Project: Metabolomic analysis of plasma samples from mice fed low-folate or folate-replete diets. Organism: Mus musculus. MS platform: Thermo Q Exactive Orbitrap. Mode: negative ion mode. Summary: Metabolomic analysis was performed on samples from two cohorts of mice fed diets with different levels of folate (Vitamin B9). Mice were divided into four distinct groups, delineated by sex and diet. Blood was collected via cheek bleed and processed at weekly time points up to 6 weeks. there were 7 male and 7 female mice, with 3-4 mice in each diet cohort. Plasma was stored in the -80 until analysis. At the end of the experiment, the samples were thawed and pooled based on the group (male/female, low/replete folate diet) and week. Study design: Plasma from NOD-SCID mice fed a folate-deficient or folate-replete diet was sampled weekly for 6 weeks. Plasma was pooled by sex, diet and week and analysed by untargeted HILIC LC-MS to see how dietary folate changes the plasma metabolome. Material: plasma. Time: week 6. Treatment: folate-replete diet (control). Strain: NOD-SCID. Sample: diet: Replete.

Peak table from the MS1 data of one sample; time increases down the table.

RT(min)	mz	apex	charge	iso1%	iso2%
17.92	208.955	2.2e5	-	-	-
17.92	163.017	1.9e5	-	-	-
17.92	389.878	1.9e5	-	-	-
17.92	164.978	1.7e5	-	-	-
17.92	315.402	1.6e5	-	-	-
17.92	303.910	1.6e5	-	-	-
17.92	100.002	1.6e5	-	-	-
17.92	83.726	1.0e5	-	-	-
17.92	233.155	8.6e4	-	-	-
17.94	190.955	4.0e5	-	-	-
17.94	277.925	3.8e5	-	-	-
17.94	480.854	3.7e5	-	-	-
17.94	91.640	2.9e5	-	-	-
17.94	686.281	2.9e5	2	60	-
17.94	792.246	2.8e5	-	-	-
17.94	580.314	2.8e5	2	51	-
17.94	296.920	2.1e5	-	-	-
17.94	362.892	2.1e5	-	-	-
17.94	237.933	1.9e5	-	-	-
17.94	402.885	1.5e5	-	-	-
17.94	378.886	1.2e5	-	-	-
17.94	180.971	1.0e5	-	-	-
17.94	85.752	9.8e4	-	-	-
17.94	165.974	8.8e4	-	-	-
17.94	103.412	6.8e4	-	-	-
17.96	416.900	3.4e5	-	-	-
17.96	754.088	2.9e5	-	-	-
17.96	739.262	2.9e5	2	52	-
17.96	171.961	2.8e5	-	-	-
17.96	188.931	2.7e5	-	-	-
17.96	950.693	2.1e5	-	-	-
17.96	124.002	1.5e5	-	-	-
17.96	454.352	1.1e5	2	66	-
17.96	188.871	1.0e5	-	-	-
17.96	185.976	1.0e5	-	-	-
17.96	102.990	8.2e4	-	-	-
17.96	156.944	8.1e4	-	-	-
17.96	100.219	8.0e4	-	-	-
17.96	73.978	7.2e4	-	-	-
17.98	767.419	4.4e5	-	-	-
17.98	758.759	4.3e5	-	-	-
17.98	207.954	4.2e5	-	-	-
17.98	134.973	3.0e5	-	-	-
17.98	560.318	3.0e5	-	-	-
17.98	400.847	2.8e5	-	-	-
17.98	825.231	2.4e5	-	-	-
17.98	772.250	2.3e5	2	94	-
17.98	838.063	2.2e5	-	-	-
17.98	683.444	2.2e5	-	-	-
17.98	182.989	2.1e5	-	-	-
17.98	400.891	1.9e5	-	-	-
17.98	142.983	1.5e5	-	-	-
17.98	79.865	1.5e5	-	-	-
17.98	440.830	1.3e5	-	-	-
17.98	692.786	1.3e5	-	-	-
17.98	356.905	1.2e5	-	-	-
17.98	103.414	1.2e5	-	-	-
17.98	343.897	1.1e5	-	-	-
17.98	189.008	9.3e4	-	-	-
17.98	312.012	8.2e4	-	-	-
17.98	82.087	6.2e4	-	-	-
18.00	732.095	2.5e5	-	-	-
18.00	122.971	2.0e5	-	-	-
18.00	878.215	1.6e5	-	-	-
18.00	162.949	1.2e5	-	-	-
18.00	262.908	1.0e5	-	-	-
18.00	99.006	9.5e4	-	-	-
18.00	114.936	9.3e4	-	-	-
18.00	186.972	9.0e4	-	-	-
18.00	384.876	8.8e4	-	-	-
18.00	70.313	8.4e4	-	-	-
18.00	94.982	8.0e4	-	-	-
18.00	73.728	8.0e4	-	-	-
18.00	162.984	7.3e4	-	-	-
18.00	79.864	5.6e4	-	-	-
18.02	124.972	3.1e5	-	-	-
18.02	314.919	1.9e5	-	-	-
18.02	246.898	1.2e5	-	-	-
18.02	789.743	1.2e5	-	-	-
18.02	696.775	1.0e5	-	-	-
18.02	180.926	1.0e5	-	-	-
18.02	944.027	8.0e4	-	-	-
18.04	158.989	5.9e4	-	-	-
18.06	789.409	3.3e5	-	-	-
18.06	873.383	2.2e5	-	-	-
18.06	266.930	1.2e5	-	-	-
18.06	162.972	9.4e4	-	-	-
18.06	228.969	4.1e4	-	-	-
18.08	931.194	1.2e5	-	-	-
18.08	825.397	1.0e5	-	-	-
18.08	522.864	6.9e4	-	-	-
18.08	140.966	4.8e4	-	-	-
18.08	240.950	3.8e4	-	-	-
18.10	124.972	2.0e5	-	-	-
18.10	122.963	1.6e5	-	-	-
18.10	206.940	6.4e4	-	-	-
18.12	372.894	1.0e5	-	-	-
18.12	754.755	6.4e4	-	-	-
18.13	852.717	5.8e4	-	-	-
18.13	874.052	4.5e4	-	-	-
18.15	281.249	1.6e5	-	-	-
18.15	140.973	5.5e4	-	-	-
18.17	890.048	6.9e4	-	-	-
18.19	783.757	1.3e5	-	-	-
18.19	784.084	8.7e4	-	-	-
18.19	868.058	7.0e4	-	-	-
18.19	200.958	6.5e4	-	-	-
18.19	317.922	5.2e4	-	-	-
18.19	797.415	4.5e4	-	-	-
18.21	359.896	2.6e5	-	-	-
18.21	604.811	1.5e5	-	-	-
18.21	551.828	1.3e5	-	-	-
18.21	836.742	1.2e5	-	-	-
18.21	869.727	1.1e5	-	-	-
18.21	816.742	1.0e5	-	-	-
18.21	748.763	7.9e4	-	-	-
18.21	762.093	7.3e4	-	-	-
18.21	942.707	5.8e4	-	-	-
18.21	819.405	5.7e4	-	-	-
18.21	922.708	4.5e4	-	-	-
18.21	784.259	3.9e4	2	99	-
18.23	339.900	2.8e5	-	-	-
18.23	490.859	1.8e5	-	-	-
18.23	730.774	1.5e5	-	-	-
18.23	710.778	1.4e5	-	-	-
18.23	286.917	1.3e5	-	-	-
18.23	763.762	1.3e5	-	-	-
18.23	657.794	1.3e5	-	-	-
18.23	571.825	1.1e5	-	-	-
18.23	677.793	1.1e5	-	-	-
18.23	624.809	1.1e5	-	-	-
18.23	889.722	7.9e4	-	-	-
18.23	854.727	6.6e4	-	-	-
18.23	518.842	6.3e4	-	-	-
18.23	746.748	5.7e4	-	-	-
18.23	383.894	5.0e4	-	-	-
18.23	445.864	4.9e4	-	-	-
18.23	828.752	4.6e4	-	-	-
18.23	134.986	4.4e4	-	-	-
18.23	862.736	3.9e4	-	-	-
18.25	252.951	3.1e5	-	-	-
18.25	424.888	2.8e5	-	-	-
18.25	392.882	2.7e5	1	8	-
18.25	596.824	2.4e5	-	-	-
18.25	808.757	2.0e5	1	14	-
18.25	914.722	1.4e5	-	-	-
18.25	530.852	1.4e5	-	-	-
18.25	355.874	1.3e5	-	-	-
18.25	702.791	1.2e5	-	-	-
18.25	296.941	1.1e5	-	-	-
18.25	116.929	1.1e5	-	-	-
18.25	669.804	7.1e4	-	-	-
18.25	693.767	7.0e4	-	-	-
18.25	775.772	6.8e4	-	-	-
18.25	722.787	6.5e4	-	-	-
18.25	755.775	5.8e4	-	-	-
18.25	563.839	4.8e4	-	-	-
18.27	351.909	9.0e4	-	-	-
18.27	375.870	8.7e4	-	-	-
18.27	543.841	7.5e4	-	-	-
18.27	331.913	7.5e4	-	-	-
18.27	649.808	6.2e4	-	-	-
18.27	616.823	6.0e4	-	-	-
18.27	799.732	5.9e4	-	-	-
18.27	535.854	5.4e4	-	-	-
18.27	640.783	4.6e4	-	-	-
18.27	814.081	4.4e4	-	-	-
18.29	408.856	1.4e5	-	-	-
18.29	211.958	1.2e5	-	-	-
18.29	106.994	1.1e5	-	-	-
18.29	408.914	1.0e5	-	-	-
18.29	792.783	9.3e4	-	-	-
18.29	673.771	7.9e4	-	-	-
18.29	898.749	6.3e4	-	-	-
18.29	620.787	6.1e4	-	-	-
18.29	946.671	5.1e4	-	-	-
18.29	587.800	4.8e4	-	-	-
18.29	767.784	4.6e4	-	-	-
18.29	608.833	4.1e4	-	-	-
18.31	350.871	4.2e5	-	-	-
18.31	416.843	3.9e5	-	-	-
18.31	302.949	1.4e5	-	-	-
18.31	145.986	1.0e5	-	-	-
18.31	840.706	9.5e4	-	-	-
18.31	734.739	8.5e4	-	-	-
18.31	580.851	7.6e4	-	-	-
18.31	474.885	5.7e4	-	-	-
18.31	277.930	4.8e4	-	-	-
18.33	196.985	2.2e5	-	-	-
18.33	125.005	1.7e5	-	-	-
18.33	368.921	1.4e5	-	-	-
18.33	628.774	1.3e5	-	-	-
18.33	236.977	7.7e4	-	-	-
18.33	288.896	3.6e4	-	-	-
18.33	701.753	3.6e4	-	-	-
18.33	383.857	3.5e4	-	-	-
18.35	131.013	1.8e5	-	-	-
18.35	262.956	9.8e4	-	-	-
18.35	562.801	8.3e4	-	-	-
18.35	461.838	4.6e4	-	-	-
